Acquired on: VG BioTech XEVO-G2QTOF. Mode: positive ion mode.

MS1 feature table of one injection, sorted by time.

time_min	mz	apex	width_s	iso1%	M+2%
10.50	184.986	8.9e2	6	-	-
10.52	139.983	4.0e2	1	-	-
10.54	113.016	4.6e2	3	-	-
10.54	163.041	4.6e2	1	-	-
10.57	163.039	5.3e2	4	-	-
10.57	283.265	7.7e2	2	-	-
10.57	223.988	6.4e2	6	-	-
10.58	186.985	4.0e2	1	-	-
10.59	113.016	3.6e2	1	-	-
10.59	186.981	4.0e2	1	-	-
10.59	91.503	4.2e2	3	-	-
10.60	141.982	3.5e2	3	-	-
10.61	283.261	7.1e2	1	-	-
10.63	283.264	7.5e2	1	-	-
10.63	186.983	5.2e2	1	-	-
10.63	131.533	4.2e2	2	-	-
10.63	267.267	3.3e2	2	-	-
10.64	186.980	3.8e2	3	-	-
10.65	223.985	4.8e2	3	-	-
10.65	284.912	3.3e2	1	-	-
10.65	111.523	5.0e2	1	-	-
10.65	113.016	4.8e2	2	-	-
10.65	283.260	6.3e2	1	-	-
10.66	141.986	3.6e2	1	-	-
10.67	283.264	5.6e2	1	-	-
10.68	184.986	9.8e2	3	-	-
10.69	112.521	3.9e2	1	-	-
10.70	283.263	6.2e2	4	-	-
10.70	131.534	3.6e2	0	-	-
10.71	186.983	4.6e2	4	-	-
10.71	112.516	3.8e2	1	-	-
10.72	90.509	3.5e2	1	-	-
10.72	139.987	8.6e2	6	-	-
10.72	111.519	6.4e2	1	-	-
10.73	131.532	3.4e2	3	-	-
10.73	140.993	3.6e2	3	-	-
10.73	111.521	8.4e2	7	-	-
10.74	90.505	8.1e2	4	-	-
10.74	112.519	5.0e2	5	-	-
10.74	141.982	4.3e2	1	-	-
10.74	284.911	3.8e2	1	-	-
10.74	113.016	6.8e2	2	-	-
10.74	186.979	4.7e2	3	12	-
10.74	91.504	4.0e2	1	-	-
10.76	283.267	6.8e2	1	-	-
10.77	90.507	8.1e2	2	-	-
10.78	267.268	5.9e2	2	21	-
10.79	267.270	7.0e2	2	-	-
10.80	283.269	7.3e2	1	-	-
10.80	224.165	5.3e2	2	-	-
10.83	224.163	3.6e2	1	-	-
10.84	255.232	4.8e2	2	-	-
10.84	268.273	3.9e2	1	-	-
10.85	171.149	4.1e2	1	-	-
10.86	591.390	3.4e2	2	-	-
10.86	223.986	3.6e2	2	-	-
10.87	182.961	3.4e2	1	23	-
10.87	284.268	6.3e2	1	-	-
10.87	265.250	4.4e2	1	-	-
10.87	153.134	3.4e2	1	-	-
10.88	449.103	4.5e2	2	-	-
10.88	163.038	3.9e2	6	-	-
10.88	526.430	3.9e2	1	-	-
10.88	503.335	4.6e2	0	-	-
10.88	279.229	4.2e2	1	-	-
10.88	284.264	7.7e2	1	-	-
10.89	153.126	5.9e2	5	-	-
10.89	171.151	3.7e2	2	-	-
10.89	265.244	3.6e2	1	-	-
10.89	702.536	4.0e2	2	-	-
10.89	223.988	6.3e2	4	-	-
10.90	465.379	4.3e2	3	-	-
10.90	265.254	6.2e2	1	-	-
10.90	482.406	5.2e2	4	-	-
10.90	333.299	4.9e2	1	-	-
10.90	547.352	4.2e2	1	-	-
10.90	377.326	8.7e2	7	-	-
10.90	503.336	7.0e2	3	-	-
10.90	240.159	4.8e2	2	-	-
10.90	459.306	4.3e2	3	-	-
10.91	679.440	4.1e2	3	-	-
10.91	373.259	3.8e2	5	-	-
10.91	526.435	3.4e2	2	-	-
10.93	297.245	6.4e2	4	-	-
10.93	255.228	5.1e2	2	-	-
10.93	110.019	8.4e2	8	-	-
10.93	352.321	8.3e2	2	-	-
10.93	421.343	5.7e2	0	-	-
10.93	415.281	4.4e2	3	-	-
10.93	249.257	9.2e2	7	26	-
10.93	333.302	4.9e2	1	32	-
10.93	279.091	3.3e2	2	-	-
10.93	279.233	5.2e2	3	-	-
10.94	279.227	4.1e2	1	-	-
10.94	635.404	3.7e2	3	-	-
10.94	123.116	3.7e2	3	-	-
10.94	570.457	4.3e2	3	26	-
10.94	503.340	4.1e2	1	-	-
10.94	411.214	3.7e2	1	-	-
10.95	459.320	3.7e2	1	-	-
10.95	526.431	4.6e2	2	-	-
10.95	591.387	3.7e2	3	25	-
10.95	635.424	3.5e2	1	-	-
10.95	171.148	8.4e2	3	-	-
10.95	438.379	4.1e2	1	-	-
10.95	249.252	3.7e2	1	-	-
10.95	255.233	5.9e2	1	-	-
10.95	465.379	3.7e2	1	-	-
10.95	614.493	3.4e2	1	-	-
10.96	109.101	4.1e2	1	-	-
10.96	503.333	4.2e2	1	-	-
10.96	547.362	4.6e2	2	-	-
10.96	338.344	4.3e2	2	-	-
10.96	269.245	3.4e2	1	-	-
10.97	297.244	5.9e2	1	-	-
10.97	240.158	4.1e2	1	-	-
10.97	225.167	3.4e2	1	-	-
10.97	459.308	5.6e2	2	-	-
10.97	421.352	5.1e2	4	-	-
10.97	181.123	5.6e2	1	-	-
10.97	153.141	3.7e2	1	-	-
10.97	549.174	4.2e2	0	-	-
10.98	171.144	4.7e2	1	-	-
10.98	124.083	3.5e2	1	-	-
10.98	163.039	3.4e2	1	-	-
10.98	279.232	6.2e2	3	-	-
10.98	415.280	5.3e2	1	-	-
10.98	333.300	5.2e2	2	27	-
10.98	503.335	4.8e2	1	-	-
10.98	171.152	4.1e2	1	-	-
10.98	438.380	4.3e2	1	26	-
10.98	130.158	4.0e2	1	-	-
10.98	482.406	4.2e2	1	-	-
10.98	297.237	4.2e2	0	-	-
10.98	415.290	3.6e2	1	-	-
10.99	268.275	5.7e2	1	-	-
10.99	240.164	5.2e2	1	-	-
10.99	638.308	4.7e2	1	-	-
10.99	153.138	3.5e2	1	-	-
11.00	637.322	5.1e2	1	-	-
11.00	179.070	3.7e2	1	-	-
11.00	128.106	4.6e2	5	-	-
11.00	637.299	6.9e2	1	-	-
11.00	371.257	3.8e2	1	-	-
11.00	223.985	3.5e2	2	-	-
11.00	333.296	4.0e2	1	-	-
11.00	187.127	4.0e2	2	-	-
11.00	100.075	3.9e2	1	-	-
11.01	268.272	5.2e2	2	-	-
11.01	146.981	4.4e2	1	-	-
11.01	282.252	4.0e2	2	-	-
11.01	279.237	3.6e2	1	-	-
11.02	356.341	4.0e2	1	-	-
11.02	279.232	6.0e2	2	-	-
11.03	202.179	4.0e2	1	-	-
11.03	297.238	3.6e2	1	-	-
11.03	356.352	8.3e2	3	-	-
11.03	377.325	3.4e2	2	-	-
11.04	255.234	5.7e2	1	-	-
11.04	153.126	4.3e2	3	-	-
11.04	146.983	5.5e2	1	-	-
11.04	235.183	3.4e2	1	-	-
11.05	315.246	4.2e2	1	-	-
11.05	241.178	3.5e2	2	-	-
11.05	202.181	4.6e2	2	-	-
11.05	236.141	3.9e2	4	-	-
11.05	251.186	3.5e2	2	-	-
11.05	268.275	4.5e2	2	-	-
11.05	124.090	3.5e2	1	-	-
11.05	285.228	3.9e2	1	-	-
11.05	595.282	3.3e2	1	-	-
11.06	279.226	4.5e2	2	-	-
11.06	611.311	3.4e2	2	-	-
11.06	171.149	8.3e2	7	-	-
11.06	207.158	3.4e2	3	-	-
11.07	149.019	4.0e2	1	-	-
11.07	185.117	3.5e2	1	-	-
11.07	104.106	5.5e2	3	-	-
11.07	153.130	4.4e2	1	-	-
11.07	315.249	5.1e2	1	-	-
11.07	251.185	3.6e2	1	-	-
11.07	611.333	3.3e2	2	-	-
11.07	270.270	9.1e2	1	-	-
11.08	170.092	3.4e2	2	-	-
11.08	100.075	4.5e2	4	-	-
11.08	235.172	4.0e2	1	-	-
11.08	282.254	3.4e2	1	-	-
11.09	271.282	6.4e2	3	-	-
11.09	124.086	5.3e2	7	-	-
11.09	187.124	4.2e2	1	-	-
11.09	189.962	3.7e2	1	-	-
11.09	254.152	3.5e2	2	-	-
11.09	170.096	4.0e2	2	-	-
11.09	251.187	3.6e2	1	-	-
11.09	240.157	9.5e2	1	19	-
11.10	268.276	3.4e2	2	-	-
11.10	295.224	3.8e2	1	-	-
11.10	245.115	3.6e2	1	-	-
11.10	225.169	4.0e2	3	-	-
11.10	235.178	3.9e2	1	-	-
11.10	202.179	5.1e2	4	-	-
11.10	153.138	4.7e2	1	-	-
11.11	200.162	3.9e2	1	-	-
11.11	124.089	5.0e2	1	-	-
11.11	622.294	4.4e2	2	-	-
11.11	283.287	3.5e2	2	-	-
11.12	153.141	4.9e2	1	-	-
11.12	270.284	5.2e2	1	-	-
11.12	338.341	9.4e2	3	-	-
11.12	235.181	6.5e2	1	-	-
11.12	171.145	5.5e2	1	-	-
11.13	270.279	3.3e2	1	-	-
11.13	281.244	7.5e2	2	-	-
11.13	225.168	5.2e2	3	-	-
11.13	268.084	3.5e2	1	-	-
11.14	282.221	7.7e2	2	-	-
11.14	130.158	5.3e2	2	-	-
11.14	256.269	3.6e2	1	-	-
11.14	254.153	4.2e2	2	-	-
11.15	235.178	3.8e2	1	-	-
11.15	171.147	7.3e2	1	-	-
11.15	142.096	3.7e2	2	-	-
11.15	236.147	4.3e2	1	-	-
11.15	338.333	3.4e2	1	-	-
11.16	100.076	4.0e2	1	-	-
11.16	282.227	3.6e2	1	-	-
11.17	240.157	8.4e2	1	-	-
11.17	142.098	5.2e2	1	-	-
11.17	282.273	5.6e2	1	-	-
11.17	146.980	9.9e2	8	-	-
11.17	130.160	4.9e2	1	-	-
11.17	235.186	4.0e2	2	-	-
11.18	621.279	4.4e2	1	-	-
11.18	187.127	4.0e2	1	-	-
11.18	104.107	7.0e2	1	-	-
11.18	225.167	5.7e2	2	-	-
11.18	594.269	5.1e2	2	37	-
11.18	281.247	5.9e2	2	-	-
11.18	207.159	5.7e2	2	-	-
11.19	283.266	6.2e2	1	-	-
11.19	226.181	4.0e2	1	-	-
11.19	279.231	4.5e2	1	-	-
11.19	592.283	4.0e2	1	-	-
11.19	124.083	3.8e2	1	-	-
11.19	592.263	5.7e2	2	-	-
11.20	338.341	4.9e2	2	-	-
11.20	289.139	3.6e2	2	-	-
11.20	272.277	9.3e2	1	-	-
11.20	236.142	4.5e2	2	-	-
11.21	207.160	3.9e2	1	-	-
11.21	279.231	3.8e2	2	-	-
11.21	594.282	3.5e2	1	-	-
11.21	501.111	3.4e2	1	-	-
11.22	171.149	8.5e2	8	-	-
11.22	130.162	4.4e2	1	-	-
11.22	149.023	4.0e2	2	-	-
11.22	593.283	6.0e2	1	-	-
11.22	202.179	5.8e2	4	-	-
11.22	225.167	5.4e2	2	-	-
11.23	130.159	5.5e2	2	-	-
11.23	245.117	3.4e2	2	-	-
11.23	142.097	3.5e2	5	-	-
11.24	153.138	7.1e2	4	-	-
11.24	270.278	4.2e2	3	-	-
11.24	283.263	4.0e2	1	-	-
11.24	104.107	8.0e2	9	-	-
11.24	236.144	6.2e2	2	-	-
11.25	254.156	5.8e2	2	-	-
11.25	226.178	3.9e2	0	-	-
11.25	200.165	3.8e2	1	-	-
11.26	254.154	4.7e2	3	-	-
11.26	225.168	4.3e2	1	-	-
11.26	245.115	5.3e2	1	-	-
11.26	289.142	4.5e2	4	-	-
11.26	202.180	6.5e2	3	-	-
11.26	149.022	3.8e2	1	-	-
11.27	207.158	5.3e2	2	-	-
11.27	422.301	4.1e2	1	-	-
11.27	245.119	3.6e2	1	-	-
11.27	422.308	6.9e2	1	-	-
11.27	251.188	3.3e2	1	-	-
11.28	422.290	3.7e2	1	-	-
11.28	283.262	4.0e2	1	-	-
11.28	271.273	4.9e2	2	-	-
11.28	225.171	4.9e2	1	-	-
11.28	295.221	3.4e2	1	-	-
11.29	235.178	4.0e2	3	-	-
11.29	385.350	4.0e2	3	-	-
11.29	297.243	3.5e2	1	-	-
11.29	130.156	3.8e2	2	-	-
11.29	153.144	4.0e2	1	-	-
11.32	354.409	3.4e2	1	-	-
11.32	170.095	3.6e2	2	-	-
11.32	339.344	9.2e2	1	-	-
11.32	254.155	4.5e2	2	-	-
11.32	130.159	5.1e2	4	-	-
11.33	111.020	4.5e2	4	-	-
11.33	149.022	3.4e2	1	-	-
11.33	245.117	5.0e2	3	-	-
11.33	235.181	4.2e2	1	-	-
11.33	225.162	3.6e2	1	-	-
11.34	226.180	3.9e2	1	-	-
11.34	236.143	4.3e2	1	-	-
11.35	158.119	3.4e2	3	-	-
11.35	279.230	3.6e2	2	-	-
11.35	207.161	3.6e2	3	-	-
11.35	423.299	3.4e2	1	-	-
11.35	234.963	4.2e2	2	-	-
11.35	236.962	3.4e2	2	-	-
11.35	349.179	3.4e2	1	-	-
11.36	251.185	4.0e2	1	-	-
11.37	279.092	4.0e2	1	-	-
11.37	339.349	3.8e2	2	-	-
11.37	335.197	3.7e2	1	-	-
11.37	240.160	9.4e2	7	-	-
11.37	207.159	3.9e2	1	-	-
11.37	365.172	3.4e2	1	-	-
11.37	225.167	5.5e2	2	-	-
11.37	254.151	4.1e2	1	-	-
11.37	236.143	5.2e2	3	20	-
11.38	245.115	6.4e2	3	-	-
11.38	234.962	3.4e2	1	-	-
11.38	104.109	6.4e2	1	-	-
11.39	124.087	6.5e2	2	-	-
11.39	606.290	7.6e2	1	-	-
11.39	225.166	3.5e2	1	-	-
11.39	351.196	3.5e2	1	-	-
11.39	240.154	3.4e2	1	-	-
11.40	102.128	9.9e2	10	-	-
11.40	146.980	6.0e2	9	-	-
11.40	609.308	4.3e2	2	-	-
11.41	645.250	4.3e2	2	-	-
11.41	187.127	4.0e2	2	-	-
11.41	202.182	5.5e2	3	-	-
11.41	245.111	4.1e2	3	-	-
11.42	609.301	4.3e2	2	-	-
11.42	610.186	4.1e2	2	-	-
11.42	354.405	3.4e2	3	-	-
11.42	606.290	7.7e2	2	-	-
11.45	349.181	4.9e2	3	-	-
11.45	254.155	5.2e2	5	-	-
11.46	351.196	4.1e2	1	-	-
11.46	349.175	3.7e2	1	-	-
11.46	234.960	3.5e2	2	-	-
11.47	607.288	5.9e2	2	-	-
11.47	202.179	5.0e2	2	-	-
11.48	310.312	9.7e2	2	-	-
11.48	284.296	8.6e2	2	21	-
11.48	289.140	4.3e2	2	-	-
11.48	187.126	3.5e2	2	-	-
11.49	512.304	4.6e2	4	42	-
11.49	279.157	7.1e2	1	-	-
11.49	367.187	3.8e2	5	-	-
11.49	335.197	4.3e2	4	-	-
11.50	240.157	5.5e2	1	-	-
11.50	336.326	9.1e2	2	28	-
11.50	236.143	5.1e2	3	-	-
11.50	436.340	3.8e2	1	-	-
11.51	167.033	8.4e2	3	-	-
11.51	409.272	4.6e2	1	-	-
11.51	254.153	5.1e2	1	-	-
11.51	365.168	3.8e2	1	-	-
11.51	853.588	3.5e2	1	62	-
11.51	167.035	5.0e2	2	-	-
11.52	245.115	7.4e2	5	-	-
11.52	985.652	4.3e2	1	73	-
11.52	809.531	7.7e2	0	41	-
11.52	941.619	6.0e2	3	-	-
11.52	202.180	4.7e2	3	-	-
11.52	853.559	8.9e2	1	-	-
11.53	897.593	6.5e2	3	-	-
11.53	409.266	4.2e2	1	-	-
11.53	721.472	3.5e2	1	-	-
11.53	371.317	4.4e2	1	-	-
11.53	171.149	6.7e2	5	-	-
11.53	189.960	3.6e2	1	-	-
11.54	809.562	4.8e2	1	-	-
11.54	349.178	4.7e2	3	-	-
11.54	130.158	4.5e2	1	-	-
11.54	335.199	4.1e2	2	-	-
11.54	810.534	4.7e2	1	-	-
11.54	854.564	5.5e2	1	-	-
11.54	392.281	4.6e2	1	-	-
11.54	367.178	3.4e2	1	-	-
11.55	897.598	6.6e2	1	51	-
11.55	236.144	3.9e2	1	-	-
11.55	678.454	5.3e2	1	-	-
11.55	254.156	4.2e2	1	-	-
11.55	854.581	3.9e2	1	-	-
11.55	766.517	6.5e2	3	-	-
11.55	810.553	5.3e2	2	-	-
11.55	534.321	4.5e2	1	-	-
11.56	612.506	4.5e2	1	-	-
11.56	245.119	4.6e2	1	-	-
11.56	700.561	4.6e2	2	-	-
11.56	656.537	7.9e2	3	-	-
11.56	130.161	4.1e2	1	-	-
11.56	612.517	3.9e2	2	-	-
11.56	941.619	3.7e2	1	68	-
11.56	392.293	3.4e2	1	-	-
